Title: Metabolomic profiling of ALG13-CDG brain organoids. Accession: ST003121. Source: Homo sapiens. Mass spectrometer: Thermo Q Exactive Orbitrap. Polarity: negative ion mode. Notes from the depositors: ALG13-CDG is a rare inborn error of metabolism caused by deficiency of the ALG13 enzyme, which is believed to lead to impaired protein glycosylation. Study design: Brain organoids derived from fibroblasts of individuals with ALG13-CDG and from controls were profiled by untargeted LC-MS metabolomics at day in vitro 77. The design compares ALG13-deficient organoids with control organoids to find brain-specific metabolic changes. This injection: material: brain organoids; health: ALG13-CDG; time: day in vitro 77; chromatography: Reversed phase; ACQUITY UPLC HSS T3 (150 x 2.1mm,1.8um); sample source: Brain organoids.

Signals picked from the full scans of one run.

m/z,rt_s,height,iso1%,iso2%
223.020,504,3.3e6,7,-
94.981,504,1.9e6,-,-
318.974,504,1.3e6,-,-
157.012,504,1.2e6,-,-
118.927,504,1.0e6,-,-
237.091,504,9.0e5,-,-
398.982,504,7.5e5,-,-
237.975,504,7.2e5,-,-
150.056,504,6.1e5,-,-
190.950,504,5.6e5,-,-
222.015,505,8.2e5,-,-
305.023,505,7.4e5,-,-
240.122,505,7.2e5,-,-
155.002,505,1.2e7,-,-
85.030,505,7.0e5,-,-
299.006,505,6.9e5,-,-
156.002,505,6.3e5,-,-
103.040,507,1.1e7,-,-
236.971,507,1.0e7,-,-
234.872,507,7.5e5,-,-
140.012,508,4.1e6,-,-
238.969,508,1.5e6,-,-
154.088,508,8.6e5,-,-
291.989,508,7.1e5,-,-
172.958,508,1.0e6,-,-
390.101,509,5.7e6,14,-
262.093,509,6.8e5,-,-
425.037,509,6.4e5,-,-
639.187,509,6.1e5,27,-
121.030,510,5.0e6,-,-
122.025,510,3.5e6,7,-
147.020,510,1.1e6,-,-
99.009,510,8.8e5,-,-
178.973,510,7.4e6,-,-
176.057,510,6.0e6,7,-
218.140,510,2.5e6,11,-
235.979,510,1.7e6,-,-
617.206,510,1.2e6,22,-
174.114,510,1.1e6,-,-
131.035,510,9.4e5,-,-
78.959,511,6.6e6,-,-
158.046,511,1.2e6,-,-
130.051,511,6.4e5,-,-
428.058,511,9.8e5,-,-
176.057,512,6.2e6,-,-
295.911,512,1.2e6,-,-
261.028,512,1.2e6,-,-
294.913,512,9.4e5,-,-
206.968,512,8.2e5,-,-
531.127,512,7.4e5,18,-
355.932,512,7.3e5,-,-
113.025,512,6.5e5,-,-
178.973,512,1.4e7,2,1
213.908,512,5.9e6,-,-
87.009,512,5.2e6,4,-
130.944,512,4.4e6,-,-
260.976,512,1.7e6,-,-
186.885,512,1.5e6,-,-
222.999,512,1.1e6,-,-
241.012,512,8.8e5,-,-
104.044,512,6.0e5,-,-
176.936,513,1.4e7,-,-
212.911,513,4.6e6,-,-
214.906,513,1.8e6,-,-
185.887,513,1.1e6,-,-
273.929,513,8.7e5,-,-
254.959,513,7.9e5,-,-
298.931,513,7.7e5,-,-
336.887,513,6.4e5,-,-
216.928,514,1.2e7,-,-
406.075,514,1.1e7,13,3
174.947,514,5.5e6,-,-
280.168,514,2.8e6,13,-
311.885,514,2.6e6,-,-
198.918,514,1.8e6,-,-
310.887,514,1.4e6,-,-
349.840,514,1.1e6,-,-
296.163,514,7.2e5,-,-
196.895,514,7.0e6,-,-
314.905,514,4.5e6,-,-
158.925,514,2.9e6,-,-
504.053,514,2.8e6,13,-
172.986,514,1.2e6,-,-
320.062,514,9.9e5,-,-
602.030,514,9.7e5,-,-
254.913,514,6.9e5,-,-
348.842,514,6.5e5,-,-
201.017,515,1.9e6,8,-
360.142,515,1.1e6,15,-
194.943,515,1.2e6,-,-
706.813,516,9.2e5,-,-
447.818,516,8.5e5,-,-
545.795,516,6.3e5,-,-
158.925,516,3.9e6,-,-
412.882,516,3.6e6,-,-
510.860,516,2.1e6,-,-
184.986,516,1.4e6,-,-
134.943,516,1.3e6,-,-
154.975,516,1.3e6,-,-
80.963,516,6.1e5,-,-
390.900,517,1.4e7,-,-
488.878,517,6.0e6,-,-
211.001,517,4.6e6,6,-
586.855,517,3.0e6,-,-
608.837,517,1.2e6,-,-
684.831,517,1.1e6,-,-
308.978,517,6.9e5,-,-
156.991,518,4.1e6,-,-
97.974,518,6.5e5,-,-
170.970,518,6.3e5,-,-
102.020,518,5.9e5,-,-
132.946,518,1.6e7,-,-
152.996,518,2.7e6,-,-
134.895,519,8.7e6,-,-
136.892,520,6.1e6,-,-
194.095,520,9.8e5,-,-
134.943,520,1.2e7,-,-
196.895,520,1.2e7,-,-
212.075,520,4.5e6,-,-
135.895,521,1.0e7,-,-
210.931,521,1.0e6,-,-
194.901,521,5.7e5,-,-
197.808,522,1.4e7,-,-
195.811,522,1.1e7,-,-
70.946,522,1.0e7,-,-
119.035,522,6.2e6,-,-
137.892,522,3.7e6,6,-
153.869,522,1.8e6,18,65
138.890,522,1.0e6,-,-
191.020,522,1.0e6,-,-
330.132,522,8.8e5,15,30
650.930,522,6.7e5,-,-
72.943,523,1.7e7,-,-
552.954,523,1.1e6,-,-
78.959,523,1.8e7,-,-
197.808,523,1.4e7,-,-
290.088,523,5.1e6,10,-
98.967,523,9.3e5,-,-
225.841,523,7.7e5,-,-
130.957,523,6.8e5,-,-
300.139,523,6.3e5,16,-
326.064,524,8.5e6,12,33
115.921,524,6.0e6,-,-
236.799,524,4.6e6,-,-
234.802,524,4.5e6,-,-
230.801,524,3.2e6,-,-
231.803,524,3.0e6,-,-
234.799,524,2.8e6,-,-
232.802,524,2.8e6,-,-
233.800,524,2.8e6,-,-
233.803,524,1.9e6,-,-
235.800,524,1.6e6,-,-
238.801,524,1.6e6,-,-
232.799,524,1.5e6,-,-
122.907,524,1.3e6,-,-
236.796,524,1.0e6,-,-
358.002,524,9.2e5,-,-
173.057,524,7.3e5,-,-
188.866,524,6.6e5,-,-
228.804,524,2.7e6,-,-
236.804,524,1.7e6,-,-
238.796,524,1.3e6,-,-
388.064,524,1.0e6,14,-
235.797,524,8.5e5,-,-
140.918,524,6.1e5,-,-
454.976,525,4.5e6,8,4
72.943,526,1.8e7,-,-
356.998,526,1.4e7,-,-
202.095,526,1.0e7,-,-
519.053,526,1.8e6,14,-
96.971,526,6.8e5,-,-
72.943,527,1.8e7,-,-
70.946,527,1.8e7,-,-
136.892,527,1.5e7,-,-
134.943,527,1.3e7,-,-
124.991,527,2.9e6,-,-
443.057,527,2.3e6,10,10
574.936,527,6.7e5,-,-
345.079,528,4.8e6,-,-
177.860,528,7.4e5,-,-
134.943,528,1.1e7,-,-
236.796,528,7.9e5,-,-
152.996,530,3.0e6,4,-
228.804,531,2.0e6,-,-
204.092,531,1.8e6,-,-
178.859,531,7.7e5,-,-
476.959,531,7.5e5,-,-
272.155,531,7.4e5,-,-
174.861,531,6.2e5,-,-
146.046,531,1.3e7,-,-
124.991,531,1.2e7,-,-
124.992,532,1.2e7,2,5
257.164,532,1.3e6,-,-
259.161,532,7.6e5,-,-
298.142,533,1.8e6,16,-
147.049,533,1.0e6,16,-
294.999,534,1.1e6,-,-
74.940,534,4.9e6,-,-
180.860,534,1.1e6,-,-
260.154,534,9.9e5,-,-
256.160,535,9.0e6,-,-
258.157,535,6.4e6,-,-
200.098,536,1.5e7,10,69
116.035,536,1.0e6,-,-
399.030,536,9.8e5,10,10
144.035,536,7.8e5,-,-
420.226,536,7.3e5,20,52
261.026,536,5.9e5,-,-
195.811,537,5.5e6,-,-
301.053,537,3.3e6,8,9
316.980,538,8.8e5,-,-
89.025,538,8.9e6,-,-
378.981,538,9.6e5,-,-
166.837,538,6.0e5,-,-
92.928,539,1.7e6,-,-
167.835,539,1.2e6,-,-
195.811,539,1.1e7,-,-
165.837,539,3.6e6,-,-
94.925,539,1.3e6,-,-
136.892,540,1.6e7,-,-
125.001,540,6.3e6,-,-
115.921,540,4.8e6,-,-
164.840,540,2.1e6,-,-
126.998,541,4.1e6,5,-
164.838,541,8.7e5,-,-
166.835,541,8.5e5,-,-
218.090,541,5.9e5,-,-
163.840,541,3.6e6,-,-
154.928,541,3.4e6,-,-
162.843,541,2.4e6,-,-
156.925,541,1.2e6,-,-
157.026,541,1.2e6,-,-
216.093,541,9.1e5,-,-
250.880,542,2.7e6,-,-
125.001,542,1.7e7,4,-
135.895,542,1.0e7,6,-
132.900,542,4.7e6,-,-
252.881,542,4.4e6,-,-
246.882,542,2.8e6,-,-
249.881,542,2.8e6,-,-
254.883,542,1.8e6,-,-
203.067,542,1.8e6,10,-
203.083,542,1.7e6,-,-
248.880,542,1.6e6,-,-
251.881,542,1.5e6,-,-
162.839,542,1.4e6,-,-
326.988,542,1.2e6,-,-
254.878,542,1.2e6,-,-
122.976,542,9.1e5,-,-
252.877,542,9.0e5,-,-
251.878,542,8.1e5,-,-
197.059,542,6.5e5,-,-
253.878,542,5.7e5,-,-
201.802,543,4.0e6,-,-
193.816,543,2.1e6,-,-
399.948,543,2.1e6,22,74
160.842,543,1.3e6,-,-
94.981,543,1.0e6,-,-
300.937,543,6.3e5,-,-
229.012,544,4.6e6,-,-
196.895,544,4.1e6,-,-
128.035,544,3.4e6,-,-
203.083,544,3.2e6,-,-
243.968,544,2.4e6,8,-
134.897,544,1.9e6,-,-
187.073,544,1.3e6,12,-
191.020,544,1.0e6,-,-
304.934,544,6.8e5,-,-
303.936,544,6.6e5,-,-
181.061,544,6.6e5,-,-
231.967,544,6.3e5,-,-
187.001,545,6.2e6,-,-
87.009,545,3.4e6,5,17
221.012,545,1.5e6,-,-
158.061,546,6.4e5,-,-
71.014,546,1.0e6,-,-
306.935,547,9.0e5,-,-
352.197,547,8.6e5,-,-
289.033,548,2.1e6,11,-
227.961,548,1.3e6,-,-
358.947,548,1.2e6,13,-
387.009,548,6.0e5,-,-
116.929,549,5.4e6,-,-
194.947,549,4.2e6,-,-
121.030,549,3.8e6,-,-
87.009,549,3.7e6,-,-
180.060,549,3.5e6,-,-
188.950,549,1.1e6,-,-
187.042,549,6.3e5,-,-
119.035,551,7.0e6,6,-
78.959,552,3.3e6,-,-
227.961,553,4.8e6,-,-
228.961,553,6.4e5,-,-
171.007,553,1.4e6,-,-
203.083,554,3.0e6,-,-
144.046,554,8.4e5,-,-
126.020,554,7.2e5,-,-
78.959,554,4.9e6,-,-
144.030,554,1.1e6,-,-
217.012,554,6.9e5,-,-
139.081,555,2.2e6,-,-
257.078,555,1.1e6,13,-
136.892,555,9.4e6,-,-
287.052,555,9.5e5,14,-
218.067,556,3.9e6,9,-
130.040,556,1.3e6,-,-
128.033,557,1.3e6,-,-
349.053,557,8.3e5,-,-
116.929,557,1.5e7,-,-
129.039,557,1.1e7,2,-
78.959,557,8.7e6,-,-
208.983,557,3.9e6,-,-
240.049,557,3.6e6,9,-
148.980,557,8.3e5,-,-
187.001,558,1.7e7,-,-
125.001,558,4.6e6,-,-
164.012,558,2.5e6,6,30
128.038,558,1.4e6,-,-
247.994,558,8.0e5,-,-
226.012,558,4.8e6,7,-
210.038,558,8.6e5,-,-
141.017,559,1.0e7,-,-
160.062,559,1.7e6,-,-
115.921,559,1.3e7,-,-
90.028,559,1.1e7,-,-
78.959,559,9.6e6,-,-
171.027,559,7.5e6,6,-
208.983,559,4.2e6,-,-
171.002,559,1.4e6,-,-
228.916,559,1.1e6,-,-
236.917,559,8.0e5,-,-
230.914,559,7.6e5,-,-
231.027,559,7.2e5,-,-
233.915,559,6.6e5,-,-
146.983,560,2.1e6,-,-
234.915,560,1.8e6,-,-
204.965,560,1.1e6,-,-
130.051,561,2.9e6,6,-
232.914,561,1.3e6,-,-
231.915,561,1.2e6,-,-
115.921,562,1.4e7,-,-
261.038,562,4.2e6,-,-
185.012,562,1.9e6,-,-
132.946,562,3.2e6,-,-
171.003,562,2.1e6,-,-
133.051,562,1.0e6,-,-
205.963,562,7.4e5,-,-
276.925,562,7.1e5,-,-
270.931,563,5.3e6,3,-
344.023,563,8.1e5,-,-
215.054,563,8.0e5,-,-
271.932,563,6.3e5,-,-
283.020,563,4.4e6,8,-
431.036,563,2.1e6,-,-
206.983,563,8.3e5,-,-
78.959,564,1.1e7,-,-
172.010,564,1.1e7,-,-
343.019,565,1.3e7,-,-
268.983,565,7.7e6,4,-
230.962,565,7.6e5,-,-
440.997,565,6.1e5,-,-
201.017,565,1.9e6,-,-
365.002,566,1.2e6,-,-
195.051,566,6.2e5,-,-
253.009,566,5.1e6,-,-
366.960,566,6.0e5,-,-
290.965,567,2.3e6,-,-
78.959,568,1.1e7,-,-
228.965,568,2.3e6,-,-
171.029,568,9.0e5,-,-
253.009,569,5.4e6,5,-
273.038,569,1.4e6,10,-
98.974,570,6.5e5,-,-
87.009,570,1.1e7,-,-
313.044,570,1.3e6,11,-
156.925,570,6.6e5,-,-
281.004,570,6.1e5,-,-
234.976,571,5.7e6,6,4
130.957,571,1.0e6,-,-
298.142,571,9.4e5,-,-
99.009,571,8.4e5,-,-
137.987,571,7.7e5,-,-
154.928,572,1.9e6,-,-
134.944,572,9.5e5,-,-
235.974,573,3.0e6,-,-
300.049,574,3.5e6,-,-
280.168,574,6.3e5,-,-
213.908,574,6.3e5,-,-
236.971,574,2.2e6,-,-
216.928,574,1.4e6,-,-
176.057,575,3.6e6,8,-
78.919,575,2.6e6,-,-
180.842,575,7.6e5,-,-
178.844,575,6.7e5,-,-
78.959,576,9.7e6,-,-
80.917,576,3.5e6,-,-
168.991,576,2.5e6,-,-
401.025,576,5.7e5,-,-
130.944,577,8.5e6,-,-
217.083,577,8.2e6,-,-
